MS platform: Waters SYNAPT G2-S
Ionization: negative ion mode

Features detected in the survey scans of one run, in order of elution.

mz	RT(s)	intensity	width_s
411.164	373	1.2e2	23
378.142	376	2.1e2	67
156.989	376	2.1e2	41
208.990	376	2.1e2	110
299.181	376	1.6e2	26
384.921	376	1.6e2	20
131.001	376	1.2e2	23
377.148	381	2.0e2	72
200.969	381	1.9e2	113
119.003	381	1.3e2	32
323.161	384	1.9e2	133
1066.550	384	1.4e2	26
176.967	384	1.3e2	52
217.114	384	1.3e2	43
227.167	384	1.2e2	26
289.083	387	2.5e2	139
349.194	387	2.1e2	70
286.140	387	2.1e2	105
93.046	387	2.0e2	72
293.137	387	1.9e2	142
118.976	387	1.9e2	64
835.412	387	1.8e2	125
331.114	387	1.7e2	58
219.104	387	1.7e2	23
505.326	387	1.6e2	29
655.377	387	1.6e2	61
223.136	387	1.6e2	24
599.338	387	1.5e2	26
187.140	387	1.4e2	52
238.933	390	2.2e2	18
251.095	390	1.5e2	32
492.332	390	1.5e2	46
381.143	390	1.5e2	47
310.165	390	1.4e2	26
168.038	390	1.4e2	34
382.230	390	1.3e2	29
519.344	393	2.3e2	247
270.204	393	1.8e2	32
379.166	393	1.7e2	73
196.989	393	1.6e2	38
285.242	393	1.5e2	58
215.168	393	1.4e2	38
208.030	393	1.4e2	32
243.162	393	1.4e2	44
227.131	396	2.2e2	95
208.993	396	2.2e2	58
297.016	396	2.1e2	73
381.100	396	1.8e2	37
210.044	396	1.7e2	93
738.427	396	1.6e2	41
257.039	399	2.7e2	44
351.172	399	2.4e2	73
255.061	399	2.3e2	24
287.219	399	2.1e2	84
441.276	399	1.8e2	58
287.145	399	1.7e2	41
249.116	399	1.5e2	46
423.142	399	1.5e2	23
367.147	399	1.4e2	21
1065.554	402	2.7e2	58
369.287	402	2.2e2	35
181.059	402	2.0e2	26
441.183	402	1.8e2	29
292.981	402	1.8e2	26
214.023	402	1.7e2	41
166.933	402	1.7e2	49
713.126	402	1.2e2	47
385.180	405	2.9e2	73
350.116	405	1.8e2	157
413.176	405	1.6e2	20
429.133	405	1.3e2	23
499.337	409	2.3e2	75
571.311	409	2.0e2	119
398.216	409	1.8e2	107
365.227	409	1.8e2	29
171.111	409	1.4e2	43
263.167	413	2.0e2	49
437.179	413	1.9e2	26
313.198	413	1.8e2	34
236.912	413	1.5e2	46
171.073	416	1.9e2	26
223.140	416	1.8e2	67
593.127	416	1.7e2	23
178.984	416	1.5e2	52
338.199	416	1.5e2	26
278.141	416	1.2e2	12
233.052	416	1.2e2	32
627.094	416	1.2e2	24
942.565	419	2.2e2	79
153.983	419	2.0e2	130
328.180	419	2.0e2	128
468.199	419	1.9e2	35
455.121	419	1.7e2	58
410.146	419	1.6e2	78
200.864	419	1.5e2	29
527.285	419	1.3e2	26
667.133	422	2.3e2	337
357.161	422	2.3e2	38
351.176	422	2.3e2	156
963.569	422	2.3e2	134
